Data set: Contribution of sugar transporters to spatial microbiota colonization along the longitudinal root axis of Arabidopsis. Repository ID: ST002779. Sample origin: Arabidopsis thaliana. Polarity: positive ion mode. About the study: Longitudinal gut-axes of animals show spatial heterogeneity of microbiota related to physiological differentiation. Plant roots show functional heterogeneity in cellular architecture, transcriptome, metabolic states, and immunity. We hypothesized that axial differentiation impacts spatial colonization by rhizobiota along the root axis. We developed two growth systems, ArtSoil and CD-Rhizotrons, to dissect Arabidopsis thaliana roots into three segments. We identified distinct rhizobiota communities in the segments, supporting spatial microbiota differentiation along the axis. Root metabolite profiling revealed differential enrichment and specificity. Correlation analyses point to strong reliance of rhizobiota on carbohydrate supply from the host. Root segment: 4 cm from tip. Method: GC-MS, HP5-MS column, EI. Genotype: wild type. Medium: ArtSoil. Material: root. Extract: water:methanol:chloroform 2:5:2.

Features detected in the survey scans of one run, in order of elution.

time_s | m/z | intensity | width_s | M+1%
775 | 133.019 | 1.5e4 | 1 | -
775 | 133.051 | 1.4e4 | 1 | -
775 | 143.062 | 1.3e4 | 2 | -
775 | 171.090 | 1.2e4 | 2 | 18
775 | 155.060 | 1.0e4 | 2 | -
775 | 81.037 | 9.6e3 | 2 | -
775 | 317.154 | 7.5e3 | 1 | 30
775 | 142.085 | 7.1e3 | 1 | -
775 | 69.034 | 6.9e3 | 2 | -
775 | 101.035 | 6.4e3 | 2 | -
775 | 245.116 | 5.8e3 | 1 | -
775 | 116.033 | 4.8e3 | 2 | -
775 | 130.071 | 4.5e3 | 3 | -
775 | 332.178 | 4.5e3 | 2 | -
775 | 183.055 | 4.1e3 | 1 | -
775 | 221.096 | 3.8e3 | 2 | -
775 | 116.063 | 3.5e3 | 2 | -
775 | 72.041 | 3.2e3 | 2 | -
775 | 127.059 | 3.2e3 | 1 | -
775 | 203.098 | 3.1e3 | 1 | -
775 | 273.110 | 3.1e3 | 1 | -
775 | 157.074 | 3.0e3 | 1 | -
775 | 75.107 | 5.5e3 | 20 | -
775 | 150.058 | 3.0e3 | 3 | -
777 | 207.041 | 1.6e4 | 2 | 22
777 | 295.115 | 1.2e4 | 2 | 33
777 | 281.063 | 1.0e4 | 2 | -
777 | 341.030 | 7.2e3 | 2 | 35
777 | 369.136 | 5.9e3 | 2 | 40
777 | 326.982 | 3.4e3 | 2 | 37
778 | 217.115 | 1.2e4 | 2 | -
778 | 191.099 | 6.7e3 | 2 | 19
778 | 157.076 | 3.6e3 | 1 | -
779 | 156.089 | 3.5e3 | 4 | -
779 | 155.089 | 4.9e3 | 5 | -
780 | 197.140 | 9.6e3 | 3 | 20
780 | 212.164 | 4.8e3 | 4 | 22
781 | 204.107 | 3.3e3 | 2 | -
783 | 131.089 | 3.5e3 | 1 | -
784 | 147.180 | 4.5e3 | 7 | -
784 | 117.076 | 7.7e3 | 2 | 15
787 | 132.046 | 5.5e3 | 2 | -
788 | 160.082 | 2.1e4 | 2 | -
788 | 78.039 | 2.0e4 | 2 | -
788 | 113.044 | 9.4e3 | 2 | -
788 | 61.012 | 8.4e3 | 2 | -
788 | 395.208 | 7.3e3 | 2 | 36
788 | 72.041 | 5.3e3 | 2 | -
788 | 63.025 | 2.7e4 | 2 | -
788 | 185.078 | 2.5e4 | 2 | -
788 | 203.102 | 2.4e4 | 2 | -
788 | 317.156 | 2.2e4 | 2 | 32
788 | 131.070 | 2.0e4 | 1 | -
788 | 144.052 | 1.7e4 | 2 | -
788 | 142.060 | 1.6e4 | 2 | -
788 | 229.117 | 1.6e4 | 2 | -
788 | 62.017 | 1.5e4 | 2 | -
788 | 422.232 | 1.4e4 | 2 | 40
788 | 114.043 | 1.4e4 | 2 | -
788 | 159.073 | 1.4e4 | 2 | -
788 | 207.113 | 1.3e4 | 2 | 16
788 | 221.095 | 1.3e4 | 2 | -
788 | 104.060 | 1.2e4 | 2 | -
788 | 90.046 | 1.2e4 | 2 | -
788 | 88.030 | 1.2e4 | 2 | -
788 | 145.060 | 1.2e4 | 2 | -
788 | 306.161 | 1.1e4 | 2 | -
788 | 115.048 | 1.1e4 | 2 | -
788 | 99.024 | 1.1e4 | 2 | -
788 | 158.073 | 1.1e4 | 2 | -
788 | 126.038 | 9.9e3 | 2 | -
788 | 87.026 | 9.8e3 | 2 | -
788 | 140.055 | 9.4e3 | 2 | -
788 | 291.139 | 9.3e3 | 2 | -
788 | 64.026 | 8.6e3 | 2 | -
788 | 150.059 | 7.8e3 | 2 | -
788 | 93.044 | 7.4e3 | 2 | -
788 | 305.153 | 6.9e3 | 2 | -
788 | 119.058 | 6.7e3 | 2 | -
788 | 170.074 | 6.5e3 | 3 | -
788 | 175.067 | 6.4e3 | 2 | -
788 | 227.148 | 6.2e3 | 2 | -
788 | 65.039 | 5.5e3 | 2 | -
788 | 230.119 | 5.2e3 | 2 | -
788 | 151.046 | 5.2e3 | 1 | -
788 | 86.020 | 5.2e3 | 1 | -
788 | 161.086 | 5.1e3 | 2 | -
788 | 98.020 | 4.7e3 | 2 | -
788 | 69.032 | 4.1e3 | 1 | -
788 | 80.016 | 3.4e3 | 2 | -
788 | 201.120 | 3.4e3 | 2 | -
788 | 292.141 | 3.4e3 | 2 | -
788 | 222.095 | 3.3e3 | 3 | -
788 | 141.063 | 3.1e3 | 2 | -
788 | 143.064 | 1.8e4 | 2 | -
788 | 207.042 | 7.2e3 | 3 | -
788 | 81.037 | 6.1e3 | 2 | -
788 | 105.056 | 5.0e3 | 2 | -
788 | 163.067 | 4.3e3 | 2 | -
788 | 86.017 | 4.3e3 | 2 | -
788 | 83.054 | 3.9e3 | 2 | -
788 | 163.098 | 3.5e3 | 2 | -
788 | 148.180 | 3.5e3 | 2 | -
789 | 174.119 | 1.2e4 | 2 | -
789 | 175.118 | 3.3e3 | 2 | -
791 | 147.179 | 4.2e3 | 2 | -
794 | 392.189 | 1.0e4 | 2 | 35
794 | 302.135 | 8.0e3 | 2 | 25
794 | 89.044 | 7.3e3 | 3 | 13
795 | 117.071 | 3.0e3 | 1 | -
795 | 279.060 | 4.5e3 | 2 | -
795 | 295.093 | 1.2e4 | 2 | 27
796 | 78.027 | 6.7e3 | 89 | -
796 | 305.152 | 5.3e3 | 2 | -
797 | 217.081 | 1.9e4 | 2 | 20
797 | 117.040 | 6.4e3 | 2 | -
797 | 189.084 | 4.4e3 | 2 | -
797 | 333.150 | 3.3e3 | 2 | -
798 | 205.114 | 9.9e3 | 2 | -
798 | 394.198 | 5.8e3 | 2 | 38
798 | 319.165 | 3.1e3 | 2 | 35
798 | 73.127 | 4.0e3 | 3 | -
798 | 117.076 | 1.5e4 | 2 | -
798 | 161.104 | 3.0e3 | 2 | -
798 | 116.069 | 7.5e3 | 2 | -
798 | 101.045 | 6.4e3 | 2 | -
798 | 257.111 | 3.1e3 | 3 | -
800 | 204.107 | 3.4e3 | 4 | -
802 | 349.180 | 1.4e4 | 3 | 31
802 | 159.089 | 8.8e3 | 2 | 15
802 | 231.130 | 6.0e3 | 2 | -
802 | 187.087 | 5.5e3 | 2 | -
802 | 203.100 | 4.8e3 | 3 | -
802 | 229.116 | 4.4e3 | 4 | -
802 | 97.032 | 3.2e3 | 3 | -
802 | 129.077 | 2.5e4 | 3 | -
802 | 259.128 | 1.7e4 | 2 | 26
802 | 69.034 | 9.6e3 | 2 | -
802 | 173.105 | 6.7e3 | 2 | -
802 | 270.137 | 3.0e3 | 2 | -
803 | 100.060 | 1.3e4 | 2 | -
803 | 341.141 | 6.6e3 | 2 | -
803 | 186.106 | 6.0e3 | 2 | -
803 | 188.099 | 4.8e3 | 2 | -
803 | 99.041 | 3.7e3 | 2 | -
803 | 189.089 | 1.3e4 | 1 | -
803 | 157.074 | 8.5e3 | 2 | -
803 | 191.098 | 7.9e3 | 3 | -
803 | 305.151 | 6.3e3 | 2 | -
803 | 219.101 | 5.6e3 | 2 | -
803 | 277.157 | 3.9e3 | 2 | 27
803 | 421.188 | 3.4e3 | 2 | 45
803 | 190.090 | 3.3e3 | 2 | -
803 | 103.061 | 1.5e4 | 2 | -
803 | 307.168 | 1.3e4 | 2 | 29
803 | 319.167 | 1.3e4 | 2 | 34
803 | 218.103 | 1.2e4 | 2 | -
803 | 133.041 | 7.6e3 | 4 | -
803 | 308.168 | 4.1e3 | 2 | -
803 | 306.157 | 3.8e3 | 2 | -
803 | 430.201 | 3.1e3 | 2 | 36
803 | 232.108 | 3.0e3 | 1 | -
804 | 205.115 | 2.6e4 | 2 | 20
804 | 394.198 | 1.5e4 | 2 | 41
804 | 117.042 | 1.4e4 | 3 | 11
804 | 393.191 | 6.7e3 | 4 | -
804 | 143.058 | 5.9e3 | 3 | 15
804 | 511.241 | 5.9e3 | 2 | 53
804 | 347.165 | 4.4e3 | 3 | -
804 | 257.112 | 4.3e3 | 3 | -
804 | 127.033 | 3.8e3 | 3 | -
804 | 204.107 | 3.7e3 | 2 | -
804 | 315.115 | 1.1e4 | 2 | 29
804 | 445.165 | 8.3e3 | 2 | 40
804 | 370.135 | 6.8e3 | 2 | 30
804 | 211.009 | 5.0e3 | 2 | -
804 | 387.157 | 4.0e3 | 2 | 41
804 | 373.106 | 3.1e3 | 2 | 34
806 | 392.188 | 1.5e4 | 2 | -
806 | 145.097 | 2.8e4 | 1 | -
806 | 230.120 | 2.6e4 | 2 | -
806 | 114.077 | 2.5e4 | 1 | -
806 | 362.200 | 2.4e4 | 1 | 34
806 | 100.061 | 2.3e4 | 2 | -
806 | 301.169 | 2.1e4 | 2 | -
806 | 142.073 | 1.9e4 | 1 | -
806 | 188.099 | 1.9e4 | 2 | -
806 | 83.063 | 1.8e4 | 2 | -
806 | 273.153 | 1.8e4 | 1 | 27
806 | 76.030 | 1.6e4 | 3 | -
806 | 84.047 | 1.4e4 | 2 | -
806 | 140.066 | 1.3e4 | 2 | -
806 | 272.145 | 1.3e4 | 1 | -
806 | 227.145 | 1.2e4 | 1 | -
806 | 112.062 | 1.1e4 | 2 | -
806 | 126.077 | 7.8e3 | 1 | -
806 | 172.083 | 7.0e3 | 2 | -
806 | 146.092 | 6.7e3 | 1 | -
806 | 228.136 | 6.5e3 | 1 | -
806 | 86.046 | 4.8e3 | 2 | -
806 | 213.096 | 4.4e3 | 1 | -
806 | 275.141 | 4.2e3 | 2 | -
806 | 202.114 | 3.6e3 | 1 | -
806 | 248.149 | 3.2e3 | 1 | -
806 | 154.079 | 3.1e3 | 2 | -
806 | 130.072 | 2.9e4 | 1 | -
806 | 115.049 | 1.3e4 | 1 | -
806 | 132.039 | 1.2e4 | 2 | -
806 | 61.014 | 1.2e4 | 2 | 9
806 | 216.099 | 8.0e3 | 2 | -
806 | 174.114 | 6.4e3 | 1 | -
806 | 303.150 | 5.1e3 | 1 | -
806 | 90.076 | 5.0e3 | 2 | -
806 | 167.069 | 5.0e3 | 1 | -
806 | 98.047 | 4.4e3 | 2 | -
806 | 60.032 | 4.2e3 | 3 | -
806 | 86.047 | 3.9e3 | 2 | -
806 | 102.051 | 3.1e3 | 2 | -
806 | 72.041 | 1.3e4 | 2 | -
806 | 77.027 | 1.3e4 | 39 | -
807 | 85.049 | 4.7e3 | 2 | -
807 | 134.020 | 1.0e4 | 1 | -
807 | 270.121 | 7.0e3 | 2 | -
807 | 190.091 | 4.5e3 | 2 | -
807 | 241.109 | 4.2e3 | 1 | -
807 | 70.026 | 3.8e3 | 2 | -
807 | 160.076 | 3.7e3 | 2 | -
807 | 71.033 | 3.2e3 | 2 | -
807 | 220.091 | 2.9e4 | 1 | -
807 | 243.118 | 2.8e4 | 1 | -
807 | 345.151 | 2.7e4 | 2 | 31
807 | 317.154 | 2.6e4 | 1 | -
807 | 113.047 | 2.5e4 | 1 | -
807 | 221.093 | 2.5e4 | 2 | 22
807 | 163.069 | 2.4e4 | 1 | 18
807 | 318.160 | 2.3e4 | 2 | -
807 | 234.104 | 2.3e4 | 1 | 21
807 | 117.041 | 2.1e4 | 2 | -
807 | 331.163 | 1.9e4 | 1 | -
807 | 189.089 | 1.7e4 | 1 | -
807 | 150.057 | 1.7e4 | 2 | -
807 | 103.060 | 1.6e4 | 2 | -
807 | 255.097 | 1.6e4 | 1 | 26
807 | 435.204 | 1.5e4 | 1 | 41
807 | 159.073 | 1.5e4 | 1 | -
807 | 319.150 | 1.5e4 | 1 | 36
807 | 215.099 | 1.4e4 | 2 | -
807 | 291.136 | 1.4e4 | 1 | 33
807 | 89.045 | 1.3e4 | 3 | 11
807 | 151.042 | 1.3e4 | 1 | -
807 | 360.173 | 1.3e4 | 2 | -
807 | 81.037 | 1.3e4 | 2 | -
807 | 271.127 | 1.2e4 | 2 | -
807 | 177.081 | 1.1e4 | 2 | 16
807 | 207.042 | 1.1e4 | 2 | 23
807 | 101.045 | 1.1e4 | 1 | -
807 | 99.031 | 9.6e3 | 1 | -
807 | 332.169 | 8.4e3 | 1 | -
807 | 111.037 | 7.7e3 | 2 | -
807 | 270.119 | 7.6e3 | 2 | -
807 | 119.003 | 7.4e3 | 2 | -
807 | 175.068 | 7.3e3 | 1 | -
807 | 141.072 | 6.5e3 | 2 | -
807 | 103.018 | 6.0e3 | 2 | -
807 | 361.175 | 5.8e3 | 2 | -
807 | 119.037 | 5.7e3 | 2 | -
807 | 242.123 | 5.6e3 | 1 | -
807 | 239.068 | 5.6e3 | 1 | -
807 | 69.033 | 5.2e3 | 2 | -
807 | 91.059 | 4.7e3 | 2 | -
807 | 333.163 | 3.9e3 | 1 | -
807 | 125.047 | 3.6e3 | 1 | -
807 | 67.056 | 3.4e3 | 2 | -
807 | 95.050 | 3.4e3 | 1 | -
807 | 405.194 | 3.3e3 | 1 | 35
807 | 109.036 | 4.5e3 | 2 | -
807 | 379.178 | 4.2e3 | 2 | 38
807 | 309.146 | 4.0e3 | 2 | 23
807 | 253.027 | 3.8e3 | 3 | -
809 | 105.037 | 5.4e3 | 4 | -
810 | 333.150 | 5.2e3 | 2 | 36
810 | 307.165 | 3.4e3 | 2 | 33
810 | 189.086 | 6.5e3 | 2 | 22
810 | 205.113 | 3.4e3 | 2 | -
810 | 245.113 | 3.3e3 | 2 | -
811 | 349.144 | 5.3e3 | 1 | 31
813 | 257.114 | 6.1e3 | 2 | -
813 | 317.171 | 2.6e4 | 2 | 26
813 | 217.106 | 2.5e4 | 1 | 24
813 | 251.101 | 2.3e4 | 1 | 23
813 | 221.075 | 1.9e4 | 1 | 18
813 | 103.021 | 1.7e4 | 2 | -
813 | 201.138 | 1.2e4 | 2 | 16
813 | 129.041 | 1.1e4 | 2 | -
813 | 152.089 | 7.0e3 | 2 | -
813 | 310.117 | 6.6e3 | 1 | 24
813 | 104.029 | 6.6e3 | 1 | -
813 | 140.035 | 6.1e3 | 1 | -
813 | 83.087 | 5.6e3 | 2 | -
813 | 150.056 | 4.1e3 | 3 | -
813 | 111.085 | 4.0e3 | 2 | -
813 | 193.075 | 3.9e3 | 2 | -
813 | 91.057 | 3.4e3 | 2 | -
813 | 81.072 | 3.3e3 | 2 | -
813 | 225.138 | 3.0e3 | 2 | -
814 | 117.041 | 1.0e4 | 2 | -
814 | 204.107 | 8.5e3 | 2 | -
814 | 67.057 | 4.1e3 | 2 | -
814 | 157.077 | 4.1e3 | 3 | -
814 | 189.090 | 3.8e3 | 3 | -
814 | 171.086 | 3.7e3 | 2 | -
814 | 124.093 | 3.4e3 | 2 | -
814 | 72.042 | 3.3e3 | 3 | -
814 | 143.058 | 3.2e3 | 2 | -
814 | 117.073 | 6.6e3 | 2 | -
814 | 129.072 | 5.5e3 | 2 | -
814 | 220.103 | 3.1e3 | 1 | -
814 | 247.127 | 5.8e3 | 3 | 21
814 | 127.030 | 3.8e3 | 40 | -
815 | 299.084 | 1.2e4 | 2 | 28
817 | 276.101 | 8.1e3 | 2 | 22
817 | 292.145 | 9.7e3 | 2 | 29
817 | 218.103 | 3.8e3 | 1 | -
817 | 217.089 | 1.9e4 | 3 | -
817 | 221.092 | 3.2e3 | 3 | 24
820 | 204.107 | 7.5e3 | 2 | -
820 | 218.097 | 3.7e3 | 1 | -
821 | 147.179 | 4.2e3 | 3 | -
821 | 218.094 | 4.8e3 | 2 | -
823 | 334.217 | 1.6e4 | 2 | 35
823 | 392.188 | 1.1e4 | 3 | 38
823 | 128.093 | 1.0e4 | 2 | -
823 | 244.163 | 9.8e3 | 2 | -
823 | 258.142 | 4.4e3 | 2 | -
823 | 186.101 | 3.7e3 | 2 | 22
823 | 100.060 | 3.4e3 | 3 | -
823 | 82.069 | 3.2e3 | 2 | -
823 | 302.135 | 9.6e3 | 4 | 29
823 | 172.119 | 6.8e3 | 2 | -
823 | 218.099 | 5.4e3 | 2 | -
823 | 73.126 | 4.3e3 | 4 | -
823 | 276.120 | 3.7e3 | 3 | -
824 | 156.089 | 3.9e3 | 3 | -
825 | 189.084 | 4.7e3 | 3 | 24
825 | 372.174 | 3.2e3 | 2 | 39
825 | 133.046 | 4.9e3 | 2 | -
826 | 281.062 | 2.1e4 | 2 | 30
826 | 401.000 | 1.8e4 | 2 | 36
826 | 207.040 | 1.7e4 | 2 | 22
826 | 267.010 | 1.0e4 | 2 | 28
826 | 475.021 | 8.2e3 | 2 | 48
826 | 325.001 | 7.2e3 | 2 | 34
826 | 415.055 | 3.3e3 | 2 | 34
826 | 265.032 | 3.0e3 | 2 | -
826 | 458.990 | 8.2e3 | 2 | 46
826 | 295.113 | 5.3e3 | 2 | -
827 | 133.039 | 3.0e3 | 1 | -
828 | 299.082 | 3.1e3 | 2 | 25
828 | 218.099 | 5.6e3 | 2 | -
829 | 392.189 | 3.1e3 | 2 | -
831 | 189.084 | 9.8e3 | 2 | 21
831 | 129.041 | 3.4e3 | 2 | -
831 | 218.106 | 8.5e3 | 1 | -
831 | 117.039 | 5.0e3 | 4 | -
832 | 292.145 | 7.8e3 | 2 | 30
832 | 117.074 | 7.1e3 | 3 | -
832 | 334.146 | 3.9e3 | 1 | -
833 | 207.041 | 6.6e3 | 3 | -
833 | 130.073 | 3.9e3 | 1 | -
833 | 231.097 | 1.3e4 | 2 | -
833 | 213.037 | 6.3e3 | 2 | 14
833 | 151.046 | 4.1e3 | 1 | 17
833 | 305.152 | 2.7e4 | 2 | 31
833 | 221.092 | 2.6e4 | 2 | -
833 | 131.041 | 2.0e4 | 3 | 15
833 | 133.019 | 2.0e4 | 2 | -
833 | 129.077 | 1.8e4 | 2 | -
833 | 133.050 | 1.5e4 | 2 | -
833 | 285.072 | 1.5e4 | 2 | 22
833 | 303.137 | 1.2e4 | 2 | 35
833 | 143.057 | 1.1e4 | 2 | 16
833 | 229.116 | 9.4e3 | 2 | -
833 | 301.104 | 8.8e3 | 2 | 24
833 | 185.065 | 7.8e3 | 2 | -
833 | 319.165 | 7.4e3 | 2 | 33
833 | 150.057 | 6.3e3 | 2 | -
833 | 72.042 | 6.2e3 | 2 | -
833 | 99.031 | 5.3e3 | 2 | -
833 | 163.102 | 5.1e3 | 2 | -
833 | 215.074 | 5.0e3 | 2 | -
833 | 232.103 | 4.7e3 | 5 | -
833 | 115.060 | 4.2e3 | 2 | -
833 | 331.131 | 4.0e3 | 1 | -
833 | 141.043 | 3.7e3 | 2 | -
833 | 223.091 | 3.6e3 | 2 | -
833 | 157.069 | 3.5e3 | 2 | -
833 | 111.014 | 3.3e3 | 2 | -
833 | 287.060 | 3.1e3 | 2 | -
833 | 67.020 | 1.5e4 | 2 | 8
833 | 437.191 | 5.8e3 | 2 | 36
